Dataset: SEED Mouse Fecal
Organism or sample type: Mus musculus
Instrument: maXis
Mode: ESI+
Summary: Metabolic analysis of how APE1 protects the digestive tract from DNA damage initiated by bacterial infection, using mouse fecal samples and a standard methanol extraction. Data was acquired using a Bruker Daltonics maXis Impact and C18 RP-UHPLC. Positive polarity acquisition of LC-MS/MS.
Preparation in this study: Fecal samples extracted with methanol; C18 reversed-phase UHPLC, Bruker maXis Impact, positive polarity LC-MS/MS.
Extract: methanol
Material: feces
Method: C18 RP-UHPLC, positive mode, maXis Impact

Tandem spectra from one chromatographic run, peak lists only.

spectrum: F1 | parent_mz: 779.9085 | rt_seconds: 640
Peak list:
730.8716, 0.01
731.2070, 0.01
731.5427, 0.01
731.8752, 0.01
762.5443, 0.01
762.7939, 0.01
763.0450, 0.01
779.9085, 1.00

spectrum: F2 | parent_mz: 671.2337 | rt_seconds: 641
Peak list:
667.4952, 0.22
667.8294, 1.00
668.1637, 0.91
668.4984, 0.40
668.8322, 0.15
669.1680, 0.05
671.2334, 0.37

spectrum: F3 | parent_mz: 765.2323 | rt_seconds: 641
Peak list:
701.8531, 0.01
716.1970, 0.03
716.5301, 0.05
716.8647, 0.04
717.2013, 0.02
717.5353, 0.01
745.5496, 0.02
745.8853, 0.02
746.2177, 0.01
746.5494, 0.01
751.5363, 0.01
751.7884, 0.01
752.0391, 0.01
762.5450, 0.04
762.7953, 0.06
763.0463, 0.06
763.2972, 0.04
763.5502, 0.02
765.2321, 1.00

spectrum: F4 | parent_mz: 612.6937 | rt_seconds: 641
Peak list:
123.0484, 0.02
137.0661, 0.01
147.0094, 0.01
177.0989, 0.01
179.0773, 0.01
181.0958, 0.02
183.0733, 0.01
195.1091, 0.01
197.0899, 0.01
209.0909, 0.01
223.1055, 0.01
237.1228, 0.02
253.1202, 0.01
253.1580, 0.01
255.1340, 0.01
267.1363, 0.01
293.1507, 0.01
295.1700, 0.01
309.1494, 0.01
329.1699, 0.01
509.3285, 0.01
585.4128, 0.01
609.3615, 0.01
612.6938, 1.00

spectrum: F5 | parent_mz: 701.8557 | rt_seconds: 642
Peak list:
681.9911, 0.01
682.2419, 0.02
682.4932, 0.02
682.7430, 0.01
701.8558, 1.00

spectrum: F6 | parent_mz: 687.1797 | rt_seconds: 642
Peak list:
667.4968, 0.02
667.8303, 0.02
668.1635, 0.01
670.9838, 0.02
671.2347, 0.04
671.4863, 0.02
671.7365, 0.01
671.9879, 0.01
687.1793, 1.00

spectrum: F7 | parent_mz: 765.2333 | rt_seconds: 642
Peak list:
716.1968, 0.01
716.5314, 0.02
716.8692, 0.02
717.2018, 0.01
745.8879, 0.01
751.7891, 0.01
752.0418, 0.01
762.5468, 0.02
762.7979, 0.03
763.0469, 0.03
763.2989, 0.02
763.5500, 0.01
765.2332, 1.00

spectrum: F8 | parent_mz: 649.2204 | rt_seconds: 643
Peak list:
123.0489, 0.01
255.1324, 0.01
612.4507, 0.01
612.9441, 0.01
634.4600, 0.01
634.7099, 0.01
634.9590, 0.01
637.9657, 0.01
645.4675, 0.01
645.7145, 0.04
645.9652, 0.03
646.2160, 0.03
646.4660, 0.01
646.7220, 0.01
647.4778, 0.02
649.2197, 1.00

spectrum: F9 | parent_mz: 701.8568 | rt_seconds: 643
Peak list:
681.9934, 0.01
682.2436, 0.01
682.4932, 0.01
682.7446, 0.01
701.8566, 1.00

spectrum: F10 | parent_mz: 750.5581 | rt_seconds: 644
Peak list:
686.8449, 0.01
687.1774, 0.01
701.5209, 0.03
701.8566, 0.05
702.1910, 0.04
702.5253, 0.02
702.8594, 0.01
729.7773, 0.01
730.0274, 0.02
730.2766, 0.01
730.5296, 0.01
730.8758, 0.01
731.2091, 0.01
731.5428, 0.01
750.5579, 1.00

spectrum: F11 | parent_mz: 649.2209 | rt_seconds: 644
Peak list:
612.4419, 0.01
634.7115, 0.01
634.9537, 0.01
637.9583, 0.01
638.2128, 0.01
645.4688, 0.01
645.7186, 0.01
645.9666, 0.01
646.2173, 0.01
647.4724, 0.01
649.2203, 1.00

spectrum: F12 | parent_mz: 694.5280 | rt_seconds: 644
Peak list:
117.0982, 0.10
175.1430, 0.07
373.2628, 0.09
380.2693, 0.11
389.2766, 0.08
402.2845, 0.17
402.7842, 0.06
409.2933, 0.15
409.7966, 0.07
431.3076, 0.17
431.8098, 0.08
433.3046, 0.10
438.3145, 0.17
438.8162, 0.08
447.3214, 0.12
460.3305, 0.14
460.8301, 0.09
467.3382, 0.15
467.8423, 0.07
489.3533, 0.16
489.8550, 0.09
496.3607, 0.12
496.8625, 0.07
518.3763, 0.12
518.8775, 0.06
525.3845, 0.06
659.9784, 0.10
660.2290, 0.12
660.4811, 0.13
681.9922, 0.16
682.2422, 0.22
682.4928, 0.15
682.7431, 0.08
692.5021, 0.08
692.7444, 0.06
692.9992, 1.00

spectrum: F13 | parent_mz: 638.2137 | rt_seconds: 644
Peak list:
123.0490, 0.01
137.0627, 0.01
158.9729, 0.01
197.0913, 0.01
226.9655, 0.01
295.1725, 0.01
329.1747, 0.01
468.3274, 0.01
601.4329, 0.01
623.4506, 0.01
623.7033, 0.01
623.9540, 0.01
624.2077, 0.01
634.4606, 0.01
634.7083, 0.04
634.9603, 0.03
635.2096, 0.03
635.4620, 0.01
638.2135, 1.00

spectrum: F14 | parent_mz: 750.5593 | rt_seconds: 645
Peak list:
686.8450, 0.01
687.1816, 0.01
701.5234, 0.01
701.8572, 0.02
702.1920, 0.02
702.5269, 0.01
730.0285, 0.01
730.2773, 0.01
750.5591, 1.00

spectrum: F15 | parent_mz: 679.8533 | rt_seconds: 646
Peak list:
117.0983, 0.29
175.1437, 0.20
186.1353, 0.16
313.2184, 0.23
342.2432, 0.15
351.2462, 0.29
371.2649, 0.23
380.2700, 0.48
380.7730, 0.23
389.2754, 0.47
409.2935, 0.76
409.7953, 0.36
429.3111, 0.15
438.3170, 0.90
438.8183, 0.45
447.3224, 0.64
448.3262, 0.15
467.3387, 0.75
467.8405, 0.40
468.3402, 0.15
496.3623, 0.68
496.8637, 0.33
505.3677, 0.28
525.3848, 0.47
525.8861, 0.26
554.4094, 0.27
554.9095, 0.18
563.4128, 0.16
583.4308, 0.16
621.4563, 0.19
649.2203, 0.18
659.9786, 0.73
660.2295, 1.00
660.4800, 0.95
660.7318, 0.47
660.9800, 0.22

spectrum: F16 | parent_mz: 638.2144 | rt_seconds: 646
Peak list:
90.9807, 0.01
123.0477, 0.01
158.9710, 0.01
195.1096, 0.01
209.0904, 0.01
226.9649, 0.01
329.1784, 0.01
626.9515, 0.01
634.7145, 0.02
634.9608, 0.01
635.2095, 0.01
635.4622, 0.01
638.2144, 1.00

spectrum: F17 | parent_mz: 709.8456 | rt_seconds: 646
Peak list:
686.8463, 0.88
687.1807, 1.00
687.5157, 0.67
687.8501, 0.33
688.1858, 0.12
688.5193, 0.04
693.2526, 0.03
707.5121, 0.15
707.7627, 0.24
708.0128, 0.19
708.2642, 0.12

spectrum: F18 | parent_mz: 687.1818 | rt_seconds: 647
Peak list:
670.9844, 0.01
671.2376, 0.01
671.4893, 0.01
685.4965, 0.01
687.1819, 1.00

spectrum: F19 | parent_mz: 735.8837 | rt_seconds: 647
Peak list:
686.8469, 0.04
687.1814, 0.07
687.5168, 0.06
687.8496, 0.02
688.1843, 0.01
716.1992, 0.01
716.5350, 0.02
716.8701, 0.01
718.5192, 0.02
718.7706, 0.03
719.0222, 0.03
719.2719, 0.02
719.5239, 0.01
719.7738, 0.01
733.2195, 0.01
735.8839, 1.00

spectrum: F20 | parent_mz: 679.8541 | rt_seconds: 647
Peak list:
117.0983, 0.27
157.1128, 0.17
175.1442, 0.19
313.2195, 0.24
331.2318, 0.21
351.2477, 0.31
371.2656, 0.27
380.2722, 0.60
380.7730, 0.23
389.2764, 0.55
409.2939, 0.91
409.7953, 0.31
429.3105, 0.15
437.3071, 0.15
438.3160, 1.00
438.8190, 0.45
439.3209, 0.16
447.3232, 0.58
448.3255, 0.15
467.3389, 0.77
467.8416, 0.43
496.3630, 0.70
496.8640, 0.32
505.3699, 0.26
525.3860, 0.46
525.8885, 0.30
554.4084, 0.32
554.9103, 0.18
563.4145, 0.23
583.4315, 0.25
621.4607, 0.16
659.9788, 0.61
660.2307, 0.81
660.4801, 0.74
660.7321, 0.44
660.9816, 0.17

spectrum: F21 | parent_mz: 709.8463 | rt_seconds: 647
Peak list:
686.8474, 0.89
687.1820, 1.00
687.5164, 0.68
687.8504, 0.32
688.1854, 0.13
688.5197, 0.04
706.1959, 0.03
706.5289, 0.05
706.8635, 0.04
707.5129, 0.23
707.7637, 0.32
708.0139, 0.25
708.2645, 0.14

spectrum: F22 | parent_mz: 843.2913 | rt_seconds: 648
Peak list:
750.2292, 0.01
750.5588, 0.01
764.9007, 0.01
765.2332, 0.01
765.5740, 0.01
779.5826, 0.01
794.2562, 0.01
794.5885, 0.02
794.9241, 0.01
795.2566, 0.01
798.9299, 0.01
799.2575, 0.01
799.5941, 0.01
841.6349, 0.01
843.2910, 1.00

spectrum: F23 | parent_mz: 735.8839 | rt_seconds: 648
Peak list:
686.8475, 0.03
687.1819, 0.05
687.5165, 0.04
687.8516, 0.02
716.1996, 0.01
718.5204, 0.01
718.7706, 0.02
719.0218, 0.02
719.2733, 0.01
719.5249, 0.01
735.8834, 1.00

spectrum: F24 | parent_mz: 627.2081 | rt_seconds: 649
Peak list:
123.0496, 0.01
137.0639, 0.01
158.9726, 0.01
165.0624, 0.01
181.0966, 0.01
193.0929, 0.01
226.9657, 0.01
237.1233, 0.01
255.1349, 0.01
325.1812, 0.01
615.9464, 0.01
623.7010, 0.01
623.9582, 0.01
624.0724, 0.01
624.2031, 0.01
625.3490, 0.01
625.4295, 0.01
627.2079, 1.00

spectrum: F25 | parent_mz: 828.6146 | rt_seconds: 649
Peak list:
750.2228, 0.01
750.5632, 0.01
750.8949, 0.01
764.8998, 0.01
765.2368, 0.01
779.5797, 0.01
779.9133, 0.02
780.2481, 0.02
780.5807, 0.01
808.9318, 0.01
809.2694, 0.01
828.6144, 1.00

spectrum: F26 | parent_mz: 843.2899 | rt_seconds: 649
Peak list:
687.1812, 0.01
750.2254, 0.01
750.5587, 0.01
764.9033, 0.01
765.2350, 0.01
794.2538, 0.01
794.5873, 0.01
794.9191, 0.01
798.9273, 0.01
799.2621, 0.02
799.5916, 0.01
799.9318, 0.01
841.6324, 0.01
843.2910, 1.00

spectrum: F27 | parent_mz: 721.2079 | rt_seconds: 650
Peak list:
685.4982, 0.01
685.7484, 0.02
686.0008, 0.01
686.2502, 0.01
701.5240, 0.09
701.8586, 0.08
702.1923, 0.04
702.5256, 0.02
707.5132, 0.04
707.7635, 0.05
708.0153, 0.04
708.2668, 0.02
708.5146, 0.01
718.5203, 0.16
718.7708, 0.26
719.0219, 0.22
719.2723, 0.14
719.5234, 0.06
721.2070, 1.00

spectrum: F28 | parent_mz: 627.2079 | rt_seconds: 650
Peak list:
123.0484, 0.01
137.0659, 0.01
193.0973, 0.01
237.1245, 0.01
309.1881, 0.01
438.3254, 0.01
624.0724, 0.01
625.3771, 0.01
625.4343, 0.01
627.2079, 1.00

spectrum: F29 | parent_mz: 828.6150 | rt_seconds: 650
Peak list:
750.5588, 0.01
779.5743, 0.01
779.9149, 0.01
780.2462, 0.01
784.5863, 0.01
828.6145, 1.00

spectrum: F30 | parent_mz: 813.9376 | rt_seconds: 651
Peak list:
735.8839, 0.01
736.2192, 0.01
750.2293, 0.01
750.5588, 0.01
764.9020, 0.01
765.2369, 0.02
765.5701, 0.02
765.9001, 0.01
766.2375, 0.01
794.2526, 0.01
794.5895, 0.01
794.9240, 0.01
810.3338, 0.01
810.5873, 0.01
810.8336, 0.01
813.9377, 1.00

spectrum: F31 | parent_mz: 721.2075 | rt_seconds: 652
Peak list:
685.4987, 0.01
685.7496, 0.01
685.9996, 0.01
701.5238, 0.02
701.8587, 0.02
702.1945, 0.01
702.5222, 0.01
707.5135, 0.02
707.7623, 0.03
708.0150, 0.02
708.2668, 0.01
708.5167, 0.01
718.5199, 0.07
718.7700, 0.10
719.0208, 0.08
719.2715, 0.06
719.5227, 0.03
721.2070, 1.00

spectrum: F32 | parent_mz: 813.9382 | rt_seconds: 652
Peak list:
735.5466, 0.01
735.8823, 0.01
750.2244, 0.01
750.5579, 0.01
764.9018, 0.01
765.2354, 0.01
765.5707, 0.01
765.9042, 0.01
810.3331, 0.01
810.5867, 0.01
810.8398, 0.01
813.9379, 1.00

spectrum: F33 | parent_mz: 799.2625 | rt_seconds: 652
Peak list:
735.5499, 0.01
735.8835, 0.01
736.2221, 0.01
750.2249, 0.03
750.5614, 0.04
750.8951, 0.03
751.2313, 0.02
751.5637, 0.01
779.5800, 0.01
779.9150, 0.01
780.2452, 0.01
795.5915, 0.01
799.2614, 1.00

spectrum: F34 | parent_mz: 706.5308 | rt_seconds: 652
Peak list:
674.7421, 0.01
674.9929, 0.01
685.7489, 0.02
685.9986, 0.05
686.2499, 0.04
686.5008, 0.03
686.8470, 0.33
687.1823, 0.30
687.5165, 0.17
687.8510, 0.07
688.1861, 0.02
702.8630, 0.01
706.5303, 1.00

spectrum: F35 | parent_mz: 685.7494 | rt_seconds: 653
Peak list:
648.9724, 0.01
649.2209, 0.02
649.4728, 0.02
649.7267, 0.01
670.9861, 0.02
671.2372, 0.03
671.4882, 0.03
671.7395, 0.01
674.4920, 0.02
674.7439, 0.01
679.5049, 0.01
681.9872, 0.02
682.1829, 0.01
682.2440, 0.05
682.4960, 0.04
682.7461, 0.02
682.8409, 0.01
682.9922, 0.02
685.7490, 1.00

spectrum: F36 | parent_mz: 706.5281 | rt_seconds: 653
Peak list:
674.4888, 0.01
674.7409, 0.01
674.9885, 0.01
685.7474, 0.01
685.9968, 0.04
686.2473, 0.02
686.4993, 0.02
686.7517, 0.01
686.8459, 0.15
687.1796, 0.14
687.5146, 0.08
687.8491, 0.03
688.1835, 0.01
703.5037, 0.01
706.5284, 1.00

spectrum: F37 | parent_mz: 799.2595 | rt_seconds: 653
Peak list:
735.8803, 0.01
750.2242, 0.01
750.5583, 0.02
750.8912, 0.01
751.2260, 0.01
799.2591, 1.00

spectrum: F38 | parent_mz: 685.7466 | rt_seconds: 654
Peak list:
648.9676, 0.01
649.2209, 0.01
649.4703, 0.02
652.7208, 0.01
670.9837, 0.01
671.2331, 0.02
671.4871, 0.01
674.4916, 0.01
674.7385, 0.01
681.9841, 0.01
682.1776, 0.01
682.2418, 0.02
682.4954, 0.03
682.7429, 0.01
682.9911, 0.01
683.4069, 0.01
685.7463, 1.00

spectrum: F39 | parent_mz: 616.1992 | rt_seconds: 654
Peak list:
123.0487, 0.02
137.0658, 0.01
181.0946, 0.01
197.0914, 0.01
211.1078, 0.01
226.9657, 0.01
237.1225, 0.01
253.1190, 0.01
255.1357, 0.01
267.1349, 0.01
311.1642, 0.01
329.1779, 0.01
612.9514, 0.01
613.3691, 0.01
613.5979, 0.02
614.5939, 0.01
616.1987, 1.00

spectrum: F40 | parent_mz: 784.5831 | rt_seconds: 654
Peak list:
720.8717, 0.01
721.2032, 0.01
735.5463, 0.04
735.8818, 0.06
736.2148, 0.04
736.5499, 0.02
736.8832, 0.01
764.9011, 0.02
765.2347, 0.02
765.5665, 0.01
765.9008, 0.01
766.0505, 0.01
766.3015, 0.02
766.5538, 0.01
766.8011, 0.01
784.5830, 1.00
